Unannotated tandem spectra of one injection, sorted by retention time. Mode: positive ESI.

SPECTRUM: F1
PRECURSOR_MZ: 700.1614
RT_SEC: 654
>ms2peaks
117.0959   100
157.1253   52
175.1371   75
375.2355   58
389.2530   74
402.2611   59
409.2690   58
431.2813   74
433.2780   76
438.2888   74
447.2940   89
460.3015   80
467.3105   69
489.3224   63
491.3193   72
505.3356   83
549.3621   69
563.3762   71
607.4022   62
621.4170   84
665.4446   70
679.4594   92
//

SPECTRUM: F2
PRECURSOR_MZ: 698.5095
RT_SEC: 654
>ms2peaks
117.0960   100
175.1368   84
375.2361   64
389.2516   76
402.2614   65
409.2690   84
431.2821   92
433.2769   81
438.2888   99
447.2928   100
460.3028   94
467.3101   73
489.3220   81
491.3198   79
505.3340   89
518.3439   73
563.3755   80
607.4016   75
621.4188   92
665.4450   75
679.4594   99
696.7136   67
//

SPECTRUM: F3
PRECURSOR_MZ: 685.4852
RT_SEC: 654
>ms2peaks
117.0955   34
175.1368   21
380.2456   21
389.2517   36
409.2686   38
438.2900   25
447.2931   46
467.3104   33
496.3278   23
505.3349   43
525.3511   24
563.3765   33
621.4164   38
667.4573   29
667.7890   21
679.4593   41
681.9521   20
682.1309   55
682.2023   26
682.4631   100
682.8004   54
683.1328   24
//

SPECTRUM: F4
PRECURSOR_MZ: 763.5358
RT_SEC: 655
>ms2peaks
115.0797   51
117.0954   100
157.1266   65
175.1366   86
233.1777   65
391.2314   39
410.2585   41
439.2802   54
447.2915   54
468.3043   49
496.3334   38
497.3205   52
526.3386   44
563.3785   40
621.4158   52
679.4569   53
716.4898   46
737.4963   46
739.4903   46
759.8430   44
760.1795   50
760.5172   64
//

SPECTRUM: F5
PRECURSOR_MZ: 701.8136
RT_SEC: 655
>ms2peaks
117.0959   6
175.1369   4
375.2374   4
380.2481   4
389.2510   4
402.2626   5
409.2674   4
431.2813   6
433.2793   5
438.2902   5
447.2948   5
460.3030   5
467.3114   5
489.3223   5
491.3185   4
505.3346   5
563.3776   4
607.4025   4
621.4187   5
665.4462   4
679.4598   5
701.8140   100
//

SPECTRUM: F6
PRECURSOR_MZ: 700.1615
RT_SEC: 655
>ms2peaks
117.0960   100
175.1367   65
373.2396   46
389.2515   69
402.2632   60
409.2700   57
431.2816   65
433.2790   71
438.2890   68
447.2940   78
460.3037   72
467.3102   63
489.3219   66
491.3197   65
505.3351   66
549.3619   54
563.3771   60
607.4033   54
621.4177   63
665.4429   66
679.4615   79
696.9620   51
//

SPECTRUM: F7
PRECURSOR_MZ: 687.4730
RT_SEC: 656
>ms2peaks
117.0957   10
175.1360   7
371.2424   6
380.2475   10
389.2533   11
409.2692   13
438.2907   15
438.7914   7
447.2929   16
467.3105   12
467.8134   7
496.3309   10
496.8340   7
505.3339   12
525.3521   9
563.3757   10
621.4189   12
667.4521   7
667.7902   7
679.4603   15
680.4620   6
687.4724   100
//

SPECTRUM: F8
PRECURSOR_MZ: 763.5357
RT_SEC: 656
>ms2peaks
99.0855   45
117.0955   100
157.1259   44
175.1371   73
186.1279   44
233.1775   51
380.2498   42
389.2524   39
438.2895   52
439.2788   50
447.2924   59
468.3025   49
497.3214   46
505.3352   45
526.3416   38
555.3646   38
621.4199   41
679.4590   48
737.4966   52
739.4800   44
759.8411   41
760.1795   47
//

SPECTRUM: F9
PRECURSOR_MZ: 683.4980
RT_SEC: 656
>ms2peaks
117.0953   66
175.1373   46
313.2009   39
351.2274   37
380.2484   54
389.2528   66
409.2703   70
409.7697   45
438.2899   90
438.7926   41
447.2940   100
467.3110   78
496.3312   65
496.8321   38
505.3348   83
525.3516   49
554.3774   39
563.3765   82
621.4191   82
679.4591   82
680.4637   39
681.2130   35
//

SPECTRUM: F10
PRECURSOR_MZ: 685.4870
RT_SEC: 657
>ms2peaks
117.0957   69
175.1371   59
233.1781   28
313.2022   29
380.2497   45
389.2520   74
409.2682   66
409.7732   30
438.2906   71
438.7926   36
447.2946   100
467.3105   70
467.8135   38
496.3317   58
505.3360   91
525.3520   42
563.3788   91
621.4192   85
622.4261   30
679.4610   88
680.4635   36
682.4664   43
//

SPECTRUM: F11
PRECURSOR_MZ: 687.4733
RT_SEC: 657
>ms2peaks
117.0962   9
175.1367   7
380.2476   9
389.2530   11
409.2693   14
438.2907   13
438.7919   8
447.2950   14
467.3110   15
467.8111   7
496.3322   12
496.8332   6
505.3356   11
525.3531   7
554.3744   7
563.3771   11
621.4194   13
679.4601   13
680.4645   6
685.7063   7
685.9570   6
687.4735   100
//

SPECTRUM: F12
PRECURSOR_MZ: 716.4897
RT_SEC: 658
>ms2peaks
117.0961   5
175.1371   4
389.2531   5
395.2553   4
409.2675   4
419.2609   4
424.2758   4
431.2803   4
438.2898   5
447.2944   5
453.2948   4
460.3032   4
467.3134   4
477.3020   4
505.3342   4
621.4165   4
679.4625   4
709.4728   4
713.9806   5
714.2342   5
714.4813   5
716.4901   100
//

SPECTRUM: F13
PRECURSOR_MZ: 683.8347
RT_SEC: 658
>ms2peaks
117.0960   57
175.1368   45
233.1786   33
313.2023   34
371.2411   33
380.2483   54
389.2534   75
409.2704   84
438.2898   84
438.7910   38
447.2951   100
467.3106   85
467.8123   37
496.3326   74
496.8344   36
505.3362   87
525.3545   56
554.3730   33
563.3774   79
621.4190   92
679.4617   97
680.4663   38
//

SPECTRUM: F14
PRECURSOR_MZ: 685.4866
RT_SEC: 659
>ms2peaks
117.0958   68
175.1369   50
186.1286   31
233.1776   31
380.2491   47
389.2533   80
409.2695   72
409.7699   33
438.2905   78
438.7916   33
447.2937   100
467.3108   68
467.8133   35
496.3312   63
505.3351   93
525.3525   46
554.3737   34
563.3780   82
621.4189   85
622.4202   32
679.4605   95
680.4648   39
//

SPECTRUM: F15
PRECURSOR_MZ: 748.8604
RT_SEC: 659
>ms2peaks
99.0843   49
115.0810   45
117.0961   100
157.1261   52
175.1373   74
233.1794   57
380.2495   46
389.2534   60
405.2476   47
438.2907   56
446.2888   71
447.2944   75
463.2871   43
467.3093   48
475.3103   61
504.3301   55
505.3336   74
563.3752   57
621.4166   61
679.4608   51
695.4554   58
737.4995   62
//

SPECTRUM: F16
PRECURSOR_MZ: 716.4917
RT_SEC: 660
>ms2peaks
99.0851   5
117.0951   8
157.1268   5
175.1370   5
409.2708   5
431.2812   5
438.2914   6
438.7887   5
447.2914   6
453.2957   6
489.3221   5
496.3328   5
540.3594   5
621.4168   5
651.4288   4
696.7130   5
696.9654   4
713.9847   6
714.2317   8
714.4858   7
714.7330   6
716.4897   100
//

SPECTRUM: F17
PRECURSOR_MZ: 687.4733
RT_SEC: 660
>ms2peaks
117.0961   7
175.1366   5
380.2486   8
389.2527   9
409.2688   11
409.7713   5
438.2899   12
438.7917   6
447.2944   13
467.3107   11
467.8122   6
496.3322   10
496.8330   6
505.3346   10
525.3540   7
563.3775   9
621.4194   11
679.4594   12
680.4658   5
685.7069   7
685.9575   6
687.4733   100
//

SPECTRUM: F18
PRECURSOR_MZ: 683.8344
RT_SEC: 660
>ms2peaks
117.0960   61
175.1368   42
233.1784   29
351.2285   30
380.2499   53
389.2533   72
409.2699   75
409.7714   30
438.2907   88
438.7936   39
447.2945   95
467.3114   82
467.8127   32
496.3316   69
496.8341   34
505.3362   80
525.3524   58
554.3734   31
563.3770   72
621.4190   75
679.4603   100
680.4653   38
//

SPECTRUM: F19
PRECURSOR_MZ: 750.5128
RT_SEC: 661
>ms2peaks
99.0860   4
117.0955   6
157.1255   4
175.1367   4
389.2516   3
409.2689   3
417.2675   4
438.2909   4
446.2873   4
447.2943   5
467.3109   4
475.3062   6
496.3311   3
504.3283   4
505.3366   5
533.3483   4
562.3710   4
563.3750   4
621.4180   4
679.4592   4
737.5005   5
750.5121   100
//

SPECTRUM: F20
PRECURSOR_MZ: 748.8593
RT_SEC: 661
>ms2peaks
99.0859   46
117.0959   100
175.1369   72
389.2531   60
405.2466   46
409.2690   47
417.2652   57
438.2894   54
446.2868   67
447.2920   71
463.2870   49
475.3084   70
496.3336   45
504.3277   53
505.3344   64
533.3491   44
563.3777   50
621.4205   62
637.4135   47
679.4608   51
695.4528   53
737.5012   54
//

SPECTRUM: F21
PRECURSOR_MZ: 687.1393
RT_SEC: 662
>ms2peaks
117.0960   5
175.1373   4
351.2275   3
380.2486   5
389.2531   6
409.2699   6
409.7714   3
438.2909   8
438.7918   4
447.2952   8
467.3120   7
467.8130   4
496.3324   6
496.8331   3
505.3352   7
525.3534   4
554.3730   3
563.3780   7
621.4203   7
679.4609   8
680.4648   3
687.1394   100
//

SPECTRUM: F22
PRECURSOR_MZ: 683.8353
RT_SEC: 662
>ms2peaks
117.0962   52
175.1371   43
351.2288   30
371.2433   29
380.2486   49
389.2532   71
409.2696   78
409.7712   32
438.2906   77
438.7919   34
447.2944   100
467.3111   77
467.8137   36
496.3323   62
496.8329   36
505.3370   82
525.3522   54
554.3730   31
563.3778   70
621.4198   86
679.4624   91
680.4665   32
//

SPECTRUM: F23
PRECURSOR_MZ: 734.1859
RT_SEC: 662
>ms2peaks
99.0864   70
117.0965   100
175.1370   90
380.2500   67
409.2715   88
419.2632   69
424.2740   65
438.2898   78
447.2961   90
453.2956   85
467.3139   69
482.3141   77
505.3390   71
511.3373   74
540.3586   71
563.3765   88
621.4176   72
679.4625   85
686.8046   77
687.1415   95
687.4745   70
709.4728   70
//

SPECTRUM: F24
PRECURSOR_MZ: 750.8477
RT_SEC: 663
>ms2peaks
117.0960   7
175.1369   5
388.2461   5
389.2529   4
409.2715   4
417.2680   6
438.2905   5
446.2866   6
447.2938   7
467.3124   6
475.3102   7
496.3340   4
504.3286   6
504.8311   4
505.3350   6
533.3500   6
562.3688   4
563.3772   6
621.4195   5
679.4601   5
737.5059   5
750.8485   100
//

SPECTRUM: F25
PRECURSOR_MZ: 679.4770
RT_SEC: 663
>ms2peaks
99.0860   24
115.0805   33
117.0960   82
157.1270   36
175.1369   64
186.1283   33
233.1787   43
331.2118   28
380.2479   35
389.2534   71
409.2707   59
409.7717   26
438.2901   57
447.2951   100
467.3137   52
467.8130   27
496.3306   46
505.3356   97
525.3536   30
554.3752   28
563.3774   85
621.4191   77
//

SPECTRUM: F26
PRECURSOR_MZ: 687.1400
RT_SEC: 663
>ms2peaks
117.0960   4
175.1374   3
313.2020   3
380.2491   5
389.2533   6
409.2696   6
409.7722   3
438.2915   7
438.7926   3
447.2948   9
467.3115   7
467.8126   3
496.3332   6
496.8338   3
505.3363   6
525.3528   4
554.3741   3
563.3788   6
621.4199   7
679.4617   8
680.4649   3
687.1401   100
//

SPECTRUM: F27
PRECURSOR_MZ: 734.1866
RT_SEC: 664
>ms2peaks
117.0964   88
175.1370   80
389.2542   61
419.2626   58
424.2765   66
438.2913   69
447.2970   100
453.2964   82
467.3116   67
477.3029   63
482.3167   84
496.3340   63
505.3373   84
511.3409   61
563.3765   79
593.3921   54
621.4207   65
651.4301   63
679.4631   92
686.8052   71
687.1389   66
709.4728   54
//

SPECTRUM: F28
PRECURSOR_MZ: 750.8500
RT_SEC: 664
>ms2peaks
99.0862   4
117.0963   6
175.1373   5
388.2453   5
389.2532   5
409.2698   5
417.2678   6
438.2916   6
446.2888   6
447.2953   7
467.3111   5
475.3103   7
496.3334   5
504.3296   6
505.3377   6
525.3539   4
533.3521   5
563.3790   6
621.4214   6
679.4607   5
737.5063   4
750.8490   100
//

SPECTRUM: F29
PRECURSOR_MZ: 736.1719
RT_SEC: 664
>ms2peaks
117.0962   6
175.1369   5
389.2537   5
395.2536   6
409.2690   5
419.2629   5
424.2745   7
438.2915   7
447.2947   6
453.2972   8
467.3121   7
482.3174   7
496.3321   5
505.3349   5
511.3385   7
540.3573   5
621.4201   5
651.4303   5
679.4622   6
687.1404   5
709.4726   6
736.1733   100
//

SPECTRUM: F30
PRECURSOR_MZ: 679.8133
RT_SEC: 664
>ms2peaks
99.0857   29
108.0917   26
115.0801   25
117.0957   82
157.1263   29
175.1379   71
186.1299   36
233.1785   38
313.1997   24
331.2127   26
380.2496   42
389.2529   69
409.2694   58
438.2905   60
447.2953   100
467.3119   58
496.3341   41
505.3364   85
525.3544   38
563.3784   81
564.3824   27
621.4208   80
//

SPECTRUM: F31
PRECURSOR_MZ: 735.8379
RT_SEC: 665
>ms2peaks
117.0956   5
157.1263   3
175.1371   3
389.2517   3
395.2544   4
409.2708   4
419.2628   4
424.2733   5
438.2897   5
447.2963   5
453.2963   5
467.3103   4
477.3054   4
482.3179   5
505.3382   4
511.3379   5
540.3578   3
563.3776   4
621.4199   3
679.4623   4
709.4727   4
735.8383   100
//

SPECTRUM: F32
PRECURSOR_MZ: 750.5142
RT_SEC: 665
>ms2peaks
117.0962   7
175.1380   5
388.2455   4
389.2536   4
409.2716   4
417.2693   4
438.2915   4
446.2887   5
447.2958   5
463.2881   4
467.3109   4
475.3077   5
496.3316   4
504.3295   5
504.8333   3
505.3370   5
533.3487   4
563.3793   4
621.4195   5
679.4609   5
737.5032   5
750.5137   100
//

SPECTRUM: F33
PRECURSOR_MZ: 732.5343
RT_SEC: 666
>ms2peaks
117.0962   100
175.1376   81
380.2482   47
389.2528   55
395.2566   72
409.2724   49
419.2645   66
424.2752   68
438.2917   71
447.2959   73
453.2981   80
467.3112   71
477.3048   46
482.3161   70
496.3318   58
505.3365   54
511.3381   62
540.3596   57
563.3757   58
621.4185   68
679.4622   74
709.4726   66
//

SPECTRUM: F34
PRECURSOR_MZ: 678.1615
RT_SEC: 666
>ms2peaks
117.0962   30
175.1362   26
186.1288   17
233.1798   21
380.2469   23
389.2541   38
409.2694   34
438.2909   32
447.2960   49
467.3100   37
467.8131   16
496.3317   25
505.3365   32
525.3555   25
563.3765   29
621.4187   24
674.4533   23
674.7034   100
674.9521   95
675.2024   57
675.4547   31
675.7075   15
//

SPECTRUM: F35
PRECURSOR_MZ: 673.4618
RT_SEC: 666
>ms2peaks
87.0504   36
99.0866   41
115.0801   51
117.0950   83
157.1277   39
175.1371   59
233.1789   40
389.2528   41
417.2675   34
447.2921   80
461.2958   30
497.3241   31
505.3334   60
519.3344   34
563.3775   41
621.4133   50
669.9483   59
670.2084   76
670.4566   100
670.7057   45
670.9537   40
671.4509   31
//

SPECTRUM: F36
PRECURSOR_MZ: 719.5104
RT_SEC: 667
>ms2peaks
117.0960   100
157.1265   56
175.1369   60
389.2528   60
402.2610   49
409.2691   55
431.2819   48
433.2812   57
438.2912   77
447.2948   70
460.3001   56
467.3100   66
489.3243   52
496.3309   49
505.3377   68
525.3536   50
563.3781   64
621.4213   68
679.4603   62
716.1562   55
716.4906   69
716.8257   49
//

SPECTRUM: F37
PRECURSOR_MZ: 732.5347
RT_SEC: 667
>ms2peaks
117.0961   97
157.1266   59
175.1375   75
233.1784   58
389.2522   79
395.2531   71
409.2697   82
419.2644   70
424.2740   83
438.2910   93
447.2943   90
453.2958   100
467.3129   91
482.3156   83
505.3369   68
511.3368   74
540.3567   64
563.3770   64
621.4205   75
651.4281   58
679.4608   84
709.4752   68
//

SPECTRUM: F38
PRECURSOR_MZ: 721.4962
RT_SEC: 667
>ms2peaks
117.0958   11
175.1380   5
186.1278   5
373.2409   6
380.2468   5
389.2544   5
402.2625   6
409.2710   7
431.2815   8
438.2909   8
447.2940   7
460.3032   10
467.3100   8
489.3251   7
496.3343   6
505.3359   5
518.3488   6
525.3541   5
563.3779   6
621.4186   5
679.4610   7
721.4975   100
//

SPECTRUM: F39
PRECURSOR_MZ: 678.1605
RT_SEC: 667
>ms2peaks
117.0961   31
175.1376   30
233.1779   19
380.2482   26
389.2516   33
409.2691   30
409.7753   15
438.2913   31
447.2949   39
467.3124   31
496.3312   21
496.8339   14
505.3386   31
525.3527   18
563.3781   30
621.4186   24
674.4460   23
674.7018   100
674.9517   95
675.2013   64
675.4508   35
675.7017   16
//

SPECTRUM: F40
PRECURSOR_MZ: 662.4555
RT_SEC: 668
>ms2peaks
117.0945   95
133.0917   91
175.1369   77
226.9547   69
388.2450   79
409.2672   74
417.2643   69
424.2691   70
439.2789   70
446.2901   75
447.2897   89
461.2900   71
482.3142   83
490.3172   70
504.3257   80
504.8296   70
519.3369   81
555.3634   70
635.4254   70
659.6928   99
659.9442   100
660.4405   69
//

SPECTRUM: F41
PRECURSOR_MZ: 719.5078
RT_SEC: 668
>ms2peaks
117.0959   100
175.1368   73
233.1793   46
389.2535   60
402.2617   53
409.2697   65
431.2813   57
433.2795   60
438.2885   71
447.2939   77
460.3024   79
467.3092   49
489.3221   60
491.3178   52
505.3340   73
518.3466   51
549.3589   55
563.3782   61
607.4036   59
621.4186   60
665.4471   64
679.4584   77
//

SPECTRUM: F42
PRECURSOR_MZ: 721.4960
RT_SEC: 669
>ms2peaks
117.0952   7
373.2400   4
389.2525   5
402.2628   5
409.2708   9
431.2811   9
433.2770   6
438.2901   8
447.2955   7
460.3027   8
467.3109   7
489.3224   7
491.3195   5
496.3308   7
505.3379   5
518.3463   7
547.3628   5
563.3776   6
621.4167   6
665.4489   5
679.4628   6
721.4960   100
//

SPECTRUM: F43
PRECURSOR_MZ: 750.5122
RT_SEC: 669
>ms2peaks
117.0960   7
175.1353   4
233.1786   4
388.2455   3
389.2529   4
417.2662   4
438.2913   5
438.7938   4
446.2852   5
447.2935   6
463.2905   4
467.3107   3
475.3101   5
496.3298   4
504.3304   6
505.3343   5
533.3495   6
563.3754   5
621.4191   4
679.4588   4
737.5045   4
750.5127   100
//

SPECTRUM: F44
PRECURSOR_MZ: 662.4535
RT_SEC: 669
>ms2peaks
99.0853   51
115.0829   50
117.0949   100
133.0909   71
157.1266   50
175.1377   62
389.2549   66
403.2467   56
409.2692   60
417.2674   79
446.2867   54
496.3320   64
497.3199   59
505.3290   66
540.3575   59
563.3739   66
621.4195   58
637.4076   54
659.4473   88
659.6897   67
659.9380   70
660.1892   56
//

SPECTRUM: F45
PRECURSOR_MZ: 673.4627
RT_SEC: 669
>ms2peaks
87.0499   35
99.0862   34
108.0917   20
117.0953   44
157.1268   44
175.1376   25
389.2480   26
447.2918   22
460.3019   24
489.3268   17
505.3356   31
525.3517   21
526.3547   18
549.3485   18
555.3699   21
563.3759   32
621.4114   21
669.9510   73
670.2060   69
670.4562   100
670.7065   58
670.9540   45
//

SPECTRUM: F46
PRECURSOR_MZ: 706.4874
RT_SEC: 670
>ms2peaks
117.0957   8
175.1377   6
380.2498   8
389.2538   9
409.2710   8
438.2906   11
438.7926   5
447.2950   11
467.3123   10
467.8144   5
496.3329   10
496.8329   5
505.3373   9
525.3555   8
554.3754   5
563.3773   8
621.4210   9
679.4655   10
686.8051   19
687.1403   21
687.4774   11
706.4873   100
//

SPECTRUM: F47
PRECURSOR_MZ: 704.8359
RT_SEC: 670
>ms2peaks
117.0957   35
175.1372   39
380.2473   27
389.2530   40
409.2713   50
438.2914   42
438.7923   22
447.2949   58
467.3122   42
496.3320   40
505.3358   47
525.3536   37
563.3799   40
621.4216   39
679.4639   43
686.8073   57
687.1412   58
701.4833   71
701.8169   100
702.1504   70
702.4846   54
703.2297   33
//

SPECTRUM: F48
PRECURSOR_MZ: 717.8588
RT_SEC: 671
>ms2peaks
117.0961   96
175.1371   62
375.2399   63
389.2540   72
402.2621   82
409.2713   84
431.2820   86
433.2789   69
438.2904   80
447.2950   100
460.3043   100
467.3131   84
489.3239   73
491.3211   58
496.3315   76
505.3364   78
518.3462   73
563.3785   70
607.4067   61
621.4197   73
665.4466   69
679.4632   78
//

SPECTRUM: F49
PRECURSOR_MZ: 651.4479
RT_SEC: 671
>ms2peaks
89.0646   35
117.0977   41
151.0901   35
175.1384   40
388.2469   44
410.2624   48
417.2643   43
439.2802   43
454.2897   48
468.3044   36
475.3076   43
482.3138   35
504.3288   47
519.3361   46
533.3447   48
541.3533   42
555.3627   38
591.3887   37
648.4370   100
648.9267   54
649.1832   74
649.4359   88
//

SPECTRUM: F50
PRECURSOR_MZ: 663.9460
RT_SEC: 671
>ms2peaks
117.0963   9
133.0905   7
157.1263   8
175.1382   6
388.2491   8
438.2934   8
446.2878   6
447.2930   6
453.2946   6
476.3032   6
496.3301   8
505.3318   7
525.3523   10
533.3478   7
554.3707   7
563.3608   8
569.3823   7
591.3893   6
606.4107   7
621.4196   6
652.4370   6
663.9473   100
//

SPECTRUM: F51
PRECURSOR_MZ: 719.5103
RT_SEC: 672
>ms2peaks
117.0960   100
175.1367   62
389.2534   70
402.2631   60
409.2698   60
431.2850   76
433.2792   71
438.2893   63
447.2947   75
460.3031   73
467.3133   70
489.3240   76
491.3178   67
496.3315   58
505.3363   69
518.3462   60
549.3626   53
563.3772   64
607.4048   59
621.4199   70
665.4471   71
679.4600   65
//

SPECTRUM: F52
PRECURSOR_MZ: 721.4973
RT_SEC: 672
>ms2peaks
117.0964   6
380.2500   5
389.2534   6
402.2628   5
409.2707   7
431.2817   8
433.2806   6
438.2907   8
447.2936   6
460.3044   6
467.3104   7
489.3233   7
491.3220   5
496.3324   6
505.3367   5
518.3451   6
547.3683   5
563.3768   5
621.4198   5
665.4467   5
679.4623   7
721.4974   100
//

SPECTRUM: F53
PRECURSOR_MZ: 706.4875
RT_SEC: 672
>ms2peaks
117.0963   5
186.1296   4
380.2496   6
389.2547   6
409.2696   9
438.2902   9
438.7905   4
447.2953   9
467.3109   9
467.8156   4
496.3341   7
496.8340   4
505.3366   7
525.3530   4
554.3760   4
563.3776   7
621.4197   7
679.4608   7
680.4651   4
686.8035   4
687.1409   4
706.4868   100
//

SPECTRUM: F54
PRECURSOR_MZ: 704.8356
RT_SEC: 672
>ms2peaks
117.0964   67
175.1368   58
233.1783   37
313.2020   35
380.2487   61
389.2540   80
409.2701   85
438.2921   79
438.7936   47
447.2954   100
467.3113   69
496.3331   63
496.8330   37
505.3388   69
525.3545   52
563.3785   70
621.4209   80
679.4631   82
686.8049   38
701.4799   45
701.8159   58
702.1512   37
//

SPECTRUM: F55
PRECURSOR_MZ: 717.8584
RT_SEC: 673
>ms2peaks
117.0965   100
175.1369   64
375.2385   59
380.2488   58
389.2534   71
402.2639   81
409.2707   72
431.2824   85
433.2804   67
438.2917   91
447.2944   93
460.3046   98
467.3109   83
489.3242   94
491.3203   60
496.3303   67
505.3351   65
518.3456   77
563.3782   65
621.4196   72
665.4453   65
679.4604   83
//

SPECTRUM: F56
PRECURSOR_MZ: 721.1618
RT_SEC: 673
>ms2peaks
117.0954   5
375.2373   3
389.2534   4
402.2616   4
409.2684   4
431.2820   5
433.2780   4
438.2901   4
447.2949   5
460.3026   5
467.3106   5
489.3222   5
491.3196   4
496.3311   4
505.3359   4
518.3440   3
547.3638   3
607.4033   3
621.4183   4
665.4466   3
679.4585   4
721.1612   100
//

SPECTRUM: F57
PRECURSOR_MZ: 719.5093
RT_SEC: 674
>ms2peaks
117.0959   96
175.1365   85
389.2523   66
402.2603   69
409.2698   78
431.2820   92
433.2791   68
438.2891   86
447.2942   96
460.3022   80
467.3116   85
489.3232   82
491.3214   63
496.3307   79
505.3347   79
518.3464   73
549.3617   61
563.3791   66
607.4026   63
621.4169   77
665.4462   73
679.4603   100
//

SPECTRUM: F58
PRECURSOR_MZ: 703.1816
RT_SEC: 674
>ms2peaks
117.0956   58
175.1375   47
233.1794   33
380.2496   69
389.2535   78
409.2684   88
409.7698   38
438.2891   95
438.7920   50
447.2945   100
467.3098   92
467.8122   46
496.3322   79
496.8335   41
505.3345   85
525.3522   70
554.3743   45
563.3755   72
621.4180   82
679.4601   96
700.2190   40
701.4777   33
//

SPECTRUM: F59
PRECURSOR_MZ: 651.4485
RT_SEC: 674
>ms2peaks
117.0952   54
133.0915   62
175.1376   43
403.2564   41
424.2759   40
431.2758   40
446.2897   85
447.2922   37
496.3322   46
497.3221   49
540.3558   50
541.3472   53
547.3669   45
554.3679   38
555.3676   60
569.3708   40
591.8983   39
599.3985   47
621.4106   40
648.4346   100
648.9371   49
649.4288   89
//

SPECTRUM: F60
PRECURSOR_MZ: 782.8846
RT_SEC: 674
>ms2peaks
99.0862   52
117.0958   100
157.1262   71
158.0973   51
175.1365   84
186.1299   50
233.1772   50
381.2386   49
410.2634   50
438.2907   62
439.2801   77
447.2940   62
468.3026   81
497.3233   70
505.3339   56
526.3441   62
555.3644   77
563.3751   62
621.4178   59
679.4631   59
737.4989   60
739.4882   59
//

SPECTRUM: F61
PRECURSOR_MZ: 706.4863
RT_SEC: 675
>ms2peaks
117.0963   4
175.1366   4
186.1280   3
380.2489   5
389.2534   6
409.2699   8
409.7722   3
438.2897   9
438.7918   4
447.2940   8
467.3108   8
467.8138   5
496.3303   6
496.8333   4
505.3358   7
525.3533   5
554.3747   4
563.3768   6
621.4185   6
679.4601   8
680.4639   3
706.4863   100
//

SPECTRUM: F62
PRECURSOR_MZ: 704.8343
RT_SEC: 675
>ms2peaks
117.0958   67
175.1372   50
186.1283   36
233.1781   34
380.2478   52
389.2530   71
409.2687   84
409.7717   29
438.2909   75
438.7926   48
447.2946   100
467.3113   81
467.8114   42
496.3317   66
496.8340   33
505.3357   87
525.3523   53
554.3732   40
563.3766   68
621.4189   76
679.4606   91
680.4637   32
//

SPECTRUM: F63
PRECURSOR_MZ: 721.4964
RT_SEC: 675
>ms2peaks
117.0962   5
380.2492   5
389.2529   4
402.2616   5
409.2688   6
431.2827   6
433.2801   4
438.2908   6
447.2947   5
460.3019   7
467.3094   7
489.3229   7
489.8268   4
496.3327   5
505.3353   5
518.3454   5
525.3510   4
563.3749   4
621.4199   5
665.4459   4
679.4614   6
721.4962   100
//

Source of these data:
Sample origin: Mus musculus
Mass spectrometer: impact
Treatment: uninfected control
Health: healthy
Method: LC-MS C18 positive ESI, maXis Impact
Latitude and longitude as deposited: 32.84 N, 117.26 W
Extract: 50% methanol
Time: day 21 post-infection
Material: feces
Infection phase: post
Repository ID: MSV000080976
